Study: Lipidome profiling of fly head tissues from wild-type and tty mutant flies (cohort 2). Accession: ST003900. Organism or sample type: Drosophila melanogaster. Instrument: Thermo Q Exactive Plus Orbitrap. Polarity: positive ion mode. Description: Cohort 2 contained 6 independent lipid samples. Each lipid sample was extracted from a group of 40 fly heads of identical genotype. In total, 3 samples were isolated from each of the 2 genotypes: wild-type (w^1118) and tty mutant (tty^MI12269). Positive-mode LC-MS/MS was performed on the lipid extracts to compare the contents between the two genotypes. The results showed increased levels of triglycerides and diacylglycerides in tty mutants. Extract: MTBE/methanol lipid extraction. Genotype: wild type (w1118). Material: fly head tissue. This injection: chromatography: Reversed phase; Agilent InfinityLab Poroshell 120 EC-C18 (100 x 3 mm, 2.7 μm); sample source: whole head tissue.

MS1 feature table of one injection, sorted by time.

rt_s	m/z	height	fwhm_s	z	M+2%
741	880.499	3.3e5	12	-	-
741	369.336	2.8e5	11	1	-
741	725.491	2.4e5	14	-	-
741	704.898	2.4e5	12	2	-
741	465.354	1.9e5	12	-	-
741	544.457	1.9e5	16	1	-
741	533.884	1.6e5	116	-	-
741	404.373	4.0e5	11	1	-
741	381.333	3.1e5	11	1	-
741	379.318	2.7e5	10	-	-
741	744.933	2.2e5	11	1	-
741	715.387	2.1e5	5	-	-
741	650.494	1.6e5	11	-	-
741	595.411	1.5e5	11	-	-
742	338.305	3.0e5	9	-	-
742	587.550	2.7e5	12	-	-
742	442.300	9.1e5	19	-	-
742	486.451	8.6e5	13	1	-
742	879.496	7.7e5	10	-	-
742	724.488	5.4e5	14	-	-
742	703.509	5.1e5	17	1	-
742	797.938	4.5e5	12	2	-
742	492.404	3.9e5	22	-	-
742	549.412	3.3e5	14	1	-
742	465.376	2.4e5	16	-	-
742	556.529	2.3e5	12	1	-
742	735.499	2.0e5	18	-	-
743	510.488	5.4e5	12	1	-
743	410.332	2.5e5	11	-	-
743	530.441	1.8e5	18	-	-
743	808.929	1.9e5	10	1	-
743	853.985	1.3e5	9	2	-
744	718.582	2.3e5	12	-	-
744	457.271	1.9e5	19	-	-
744	675.444	1.4e5	10	-	-
744	507.365	1.9e5	10	-	-
744	879.619	1.5e5	10	2	-
744	772.511	1.4e5	18	-	-
744	350.302	1.4e5	9	-	-
745	328.320	2.6e5	11	1	-
745	653.462	1.2e6	12	1	8
745	524.407	2.4e5	12	-	-
745	435.323	2.3e5	12	1	-
745	859.519	2.2e5	12	-	-
745	554.514	2.0e5	14	1	-
745	538.482	1.8e5	13	1	-
745	809.431	1.3e5	12	2	-
745	461.359	1.3e5	14	-	-
746	702.506	1.2e6	16	-	-
746	462.342	7.4e5	96	-	-
746	464.373	7.1e5	19	-	-
746	449.330	6.1e5	47	-	-
746	430.258	4.4e5	37	-	-
746	649.491	3.9e5	13	-	-
746	704.396	3.2e5	12	-	-
746	577.509	2.3e5	15	-	-
746	377.338	2.1e5	13	1	-
746	653.883	1.6e5	11	2	-
746	671.473	1.5e5	11	-	-
746	712.489	1.4e5	17	1	-
746	642.892	6.2e5	12	1	-
746	395.330	1.5e5	12	-	-
747	520.435	1.2e6	20	1	-
747	905.511	7.8e5	13	1	17
747	575.550	3.7e5	11	-	-
747	502.410	2.5e5	13	1	-
747	798.942	1.9e5	15	-	-
747	771.503	1.6e5	14	-	-
748	576.506	1.1e6	17	-	-
748	643.394	4.7e5	12	1	-
748	748.521	2.0e5	11	-	-
748	664.874	1.6e5	4	-	-
748	640.587	1.3e5	11	-	-
748	493.408	1.3e5	20	-	-
748	365.338	1.6e5	10	-	-
749	660.459	3.1e5	13	1	-
749	791.480	3.0e5	12	-	-
749	899.504	1.9e5	15	1	-
750	770.502	5.9e5	11	-	-
750	747.516	5.4e5	12	-	-
750	696.901	2.3e5	10	-	-
750	692.506	1.6e5	10	1	-
750	670.524	3.6e5	12	1	-
750	736.434	3.1e5	11	2	-
750	576.554	1.4e5	11	-	-
751	571.550	1.3e5	9	-	-
751	759.587	3.5e5	13	1	-
751	726.491	1.9e5	9	1	-
752	707.390	2.1e5	5	2	-
752	696.399	3.3e5	13	1	-
753	626.215	2.1e5	11	1	-
753	690.540	1.7e5	10	-	-
753	828.559	1.4e5	11	-	-
753	570.547	2.9e5	11	-	-
753	364.232	2.3e5	47	-	-
753	366.263	2.2e5	85	-	-
753	675.522	1.9e5	11	-	-
754	790.558	1.2e6	12	1	-
754	503.370	6.3e5	12	1	-
754	491.370	4.6e5	13	-	-
754	498.415	3.3e5	14	1	-
754	773.532	2.2e5	11	-	-
754	700.571	1.5e5	10	1	-
755	778.537	5.6e5	10	-	-
755	750.503	4.8e5	13	1	-
755	692.548	3.3e5	12	1	-
755	603.525	2.7e5	16	-	-
755	414.365	2.4e5	13	-	-
755	455.313	2.3e5	19	-	-
755	575.427	2.2e5	14	1	-
755	463.345	2.2e5	40	-	-
755	551.503	2.1e5	16	-	-
755	701.491	1.9e5	9	-	-
755	501.470	1.7e5	13	-	-
755	661.527	1.7e5	16	1	-
755	595.565	1.6e5	11	1	-
755	795.513	6.6e5	11	1	15
755	800.519	1.6e5	12	1	-
755	817.496	1.5e5	12	1	-
755	402.227	1.4e5	32	-	-
756	700.488	4.5e5	10	-	-
756	779.541	2.7e5	11	-	-
756	717.525	1.6e5	16	-	-
756	492.373	1.5e5	13	-	-
757	413.362	8.5e5	13	-	-
757	500.467	5.5e5	13	-	-
757	430.389	5.0e5	15	1	-
757	431.178	4.3e5	11	1	-
757	789.535	2.9e5	15	-	-
757	545.496	2.9e5	12	-	-
757	634.895	5.1e5	9	1	-
757	486.415	2.4e5	15	-	-
757	623.312	1.7e5	9	-	-
757	852.472	1.6e5	16	-	-
757	645.886	1.5e5	8	-	-
758	433.330	4.7e5	17	-	-
759	476.421	6.5e5	11	-	-
759	458.391	3.4e5	11	1	-
759	657.484	2.8e5	11	-	-
759	530.477	1.8e5	11	-	-
759	305.283	1.4e5	9	-	-
760	830.491	9.0e5	17	1	-
760	859.530	8.1e5	11	1	-
760	716.521	3.6e5	16	-	-
760	561.373	2.6e5	11	1	-
760	558.509	1.5e5	13	-	-
760	523.377	1.3e5	12	-	-
760	457.388	1.1e6	12	-	-
760	694.522	9.9e5	11	1	-
760	854.574	8.8e5	12	1	15
760	544.493	8.2e5	12	-	-
760	672.540	6.6e5	11	1	17
760	636.459	5.1e5	12	1	-
760	837.548	4.8e5	11	1	13
760	398.341	4.8e5	11	-	-
760	677.459	3.6e5	12	1	-
760	635.396	3.4e5	11	-	-
760	774.527	3.1e5	17	-	-
760	434.334	1.4e5	18	-	-
760	451.377	1.3e5	17	-	-
761	359.291	1.5e5	10	-	-
762	738.496	7.5e5	12	1	-
762	851.730	7.3e5	7	1	20
762	712.533	5.4e5	10	1	-
762	403.297	1.5e5	10	-	-
762	658.441	1.5e5	11	-	-
762	775.530	1.4e5	17	-	-
762	781.458	1.3e5	11	-	-
762	897.677	1.3e5	11	-	-
762	574.452	1.3e5	10	-	-
762	708.457	3.4e5	11	1	-
762	760.478	2.3e5	10	-	-
762	663.506	2.2e5	13	-	-
762	516.425	2.2e5	10	-	-
762	774.563	1.3e5	19	-	-
764	411.323	4.6e5	9	1	-
764	418.425	2.4e5	10	-	-
764	393.314	2.0e5	11	-	-
764	686.475	1.2e6	12	1	9
764	759.475	9.3e5	10	-	-
764	690.551	4.8e5	12	1	-
764	780.454	2.5e5	10	-	-
764	573.448	2.3e5	12	-	-
764	646.499	2.0e5	8	-	-
764	872.633	1.9e5	8	-	-
764	521.380	1.6e5	9	-	-
764	667.477	1.3e5	11	-	-
765	578.522	5.0e5	13	1	-
765	767.562	4.1e5	10	-	-
765	767.709	1.6e5	8	1	-
766	822.480	1.1e6	7	1	17
766	340.320	6.9e5	10	-	-
766	675.506	5.1e5	12	1	-
766	645.496	4.6e5	11	-	-
766	749.532	2.3e5	10	-	-
766	365.338	1.6e5	10	-	-
766	577.518	1.2e6	15	-	-
766	766.558	8.9e5	10	-	-
766	362.339	8.4e5	9	1	-
766	345.276	7.2e5	9	1	-
766	323.294	5.4e5	10	1	-
766	771.514	5.4e5	9	1	-
766	871.630	3.4e5	8	-	-
766	842.578	2.2e5	11	1	57
766	551.427	2.2e5	10	1	-
766	742.477	1.8e5	12	-	-
766	915.648	1.4e5	10	-	-
766	486.355	1.4e5	44	-	-
766	793.496	1.3e5	10	-	-
767	341.324	1.8e5	8	-	-
768	724.533	8.0e5	10	-	-
768	829.582	5.6e5	10	1	-
768	961.766	3.6e5	8	1	35
768	728.509	3.5e5	15	-	-
768	690.506	2.1e5	28	-	-
768	366.372	9.0e5	12	1	-
768	614.274	8.0e5	11	1	-
768	702.551	7.2e5	12	1	-
768	777.523	6.1e5	17	-	-
768	388.354	4.7e5	11	1	-
768	657.494	4.4e5	10	-	-
768	406.279	3.5e5	49	-	-
768	374.399	2.9e5	10	1	-
768	634.200	2.3e5	11	-	-
768	697.488	1.9e5	9	-	-
768	764.534	1.7e5	13	-	-
768	637.518	1.6e5	13	-	-
768	601.443	1.6e5	13	-	-
768	391.354	1.5e5	10	-	-
768	665.483	1.5e5	11	-	-
768	700.431	1.4e5	9	-	-
769	900.600	1.6e5	8	1	-
769	734.576	1.5e5	12	1	-
769	725.536	3.8e5	9	-	-
769	791.505	1.4e5	7	2	-
769	615.266	1.4e5	11	-	-
770	603.534	1.2e6	14	-	-
770	734.472	1.1e6	11	-	-
770	685.460	1.0e6	10	1	-
770	863.563	8.0e5	12	1	13
770	674.556	3.8e5	9	-	-
770	877.745	2.8e5	7	-	-
770	764.518	2.6e5	10	-	-
770	706.439	2.6e5	8	-	-
770	641.302	2.2e5	10	1	-
770	658.497	1.8e5	10	-	-
770	907.527	1.8e5	11	-	-
770	887.551	1.8e5	9	-	-
770	394.323	1.4e5	9	-	-
770	743.540	2.2e5	15	-	-
770	517.386	2.0e5	13	-	-
770	536.612	2.0e5	12	-	-
771	718.488	1.4e5	8	2	-
771	521.360	1.2e6	12	1	8
771	753.020	8.6e5	9	1	-
771	735.475	4.8e5	11	-	-
771	692.522	3.7e5	16	1	-
771	740.012	3.5e5	8	-	-
771	429.372	2.0e5	11	-	-
771	512.430	1.9e5	15	-	-
771	701.520	1.4e5	6	-	-
771	803.503	1.3e5	6	1	-
772	696.539	1.1e6	10	1	-
772	763.530	8.7e5	15	-	-
772	536.503	8.4e5	11	1	-
772	736.531	6.8e5	8	1	-
772	604.537	6.0e5	10	1	-
772	679.538	6.0e5	6	-	-
772	834.522	5.7e5	10	1	-
772	769.496	5.3e5	10	1	-
772	741.528	4.5e5	8	2	-
772	714.496	4.2e5	11	-	-
772	570.508	3.8e5	12	1	-
772	837.497	3.1e5	7	1	-
772	882.596	2.9e5	11	-	-
772	878.619	2.6e5	9	-	-
772	878.749	1.9e5	9	-	-
772	428.381	1.6e5	13	-	-
772	467.400	1.5e5	10	-	-
772	469.757	1.5e5	7	-	-
772	758.447	1.5e5	11	-	-
772	756.453	1.4e5	10	-	-
772	463.145	1.3e5	11	-	-
772	826.497	1.3e5	10	-	-
772	832.506	6.7e5	10	1	-
772	792.512	2.0e5	6	2	-
773	778.028	3.5e5	6	-	-
773	384.746	2.2e5	7	-	-
774	987.782	6.2e5	9	1	22
774	462.146	5.5e5	11	-	-
774	427.378	5.1e5	12	-	-
774	514.482	2.2e5	12	1	-
774	445.407	1.4e5	9	-	-
774	528.462	1.1e6	10	1	8
774	804.540	6.5e5	10	1	-
774	449.359	4.5e5	10	1	-
774	463.375	3.5e5	7	-	-
774	669.494	3.3e5	9	1	-
774	577.443	2.9e5	11	1	-
774	572.488	2.1e5	12	-	-
774	528.498	1.9e5	10	-	-
774	975.782	1.5e5	7	1	-
774	516.462	1.5e5	6	-	-
774	872.123	1.4e5	8	-	-
774	377.338	1.3e5	9	-	-
775	488.430	9.0e5	15	1	-
775	732.453	4.5e5	11	1	-
775	894.136	1.4e5	10	-	-
775	742.486	1.4e5	2	2	-
775	792.574	5.2e5	10	-	-
775	731.998	2.0e5	5	-	-
776	699.503	1.1e6	9	1	-
776	768.493	1.0e6	12	-	-
776	466.397	8.7e5	12	-	-
776	483.404	6.5e5	12	1	-
776	453.393	4.6e5	11	1	-
776	444.404	4.3e5	12	-	-
776	740.564	3.5e5	6	1	-
776	811.953	3.3e5	9	1	-
776	686.556	3.2e5	11	1	-
776	818.507	2.2e5	6	-	-
776	797.529	2.1e5	10	1	-
776	526.483	1.8e5	11	-	-
776	709.540	1.8e5	9	-	-
776	656.908	1.7e5	5	2	-
776	746.614	1.6e5	12	-	-
776	377.320	1.5e5	18	-	-
776	675.559	1.5e5	12	-	-
776	540.498	1.5e5	9	-	-
776	464.143	1.4e5	12	-	-
776	509.360	1.4e5	10	-	-
776	718.581	5.8e5	5	1	-
776	734.550	2.7e5	11	-	-
776	650.474	1.5e5	13	-	-
776	790.311	1.4e5	8	-	-
777	441.393	2.5e5	10	1	-
777	884.605	2.2e5	11	-	-
778	726.446	2.4e5	11	-	-
778	812.455	2.2e5	12	-	-
778	623.442	1.7e5	10	-	-
778	862.624	3.7e5	7	1	-
778	662.520	3.0e5	8	-	-
778	757.005	2.2e5	6	-	-
778	703.475	1.7e5	10	-	-
778	728.295	1.7e5	7	-	-
778	704.566	1.5e5	10	1	-
778	796.511	1.4e5	12	-	-
779	782.470	6.8e5	9	-	-
779	825.610	2.4e5	9	1	-
779	793.577	2.2e5	11	-	-
779	750.450	2.0e5	5	-	-
779	712.478	4.0e5	9	-	-
779	642.504	1.8e5	10	-	-
779	767.494	1.3e5	7	2	-
779	781.003	1.3e5	5	-	-
780	597.471	1.8e5	8	-	-
780	770.012	1.7e5	5	-	-
780	722.511	1.3e5	12	-	-
780	539.522	1.1e6	12	1	-
780	762.493	9.3e5	11	1	-
780	448.349	6.9e5	13	1	-
780	680.544	6.7e5	12	-	-
780	691.499	5.6e5	12	-	-
780	765.525	5.3e5	7	2	-
780	795.512	3.8e5	13	-	-
780	776.461	3.3e5	11	1	-
780	783.472	2.8e5	10	-	-
780	839.626	2.1e5	5	-	-
780	437.360	1.9e5	10	-	-
780	540.535	1.8e5	12	-	-
780	547.456	1.8e5	7	-	-
780	776.541	1.6e5	9	-	-
780	789.610	1.5e5	7	-	-
780	490.461	1.4e5	10	-	-
780	397.367	1.3e5	13	-	-
781	547.472	2.0e5	13	-	-
781	518.493	1.4e5	18	-	-
781	862.547	1.3e5	5	-	-
782	779.037	4.4e5	10	-	-
782	681.548	3.3e5	7	-	-
782	814.605	1.5e5	11	-	-
782	534.451	6.4e5	13	1	-
782	641.501	5.2e5	10	-	-
782	720.538	4.9e5	10	1	-
782	548.466	3.5e5	5	1	-
782	710.415	3.2e5	6	-	-
782	426.365	2.3e5	11	-	-
782	755.037	2.3e5	9	-	-
782	530.441	2.2e5	10	1	-
782	775.595	1.9e5	12	-	-
782	706.573	1.6e5	7	-	-
782	457.461	1.3e5	13	-	-
783	432.404	2.0e5	8	-	-
783	769.511	1.5e5	8	-	-
783	913.589	1.3e5	8	-	-
783	554.514	4.6e5	8	1	-
783	603.458	3.7e5	8	1	-
784	527.449	1.0e6	13	-	-
784	469.328	9.0e5	17	1	-
784	425.362	6.6e5	15	-	-
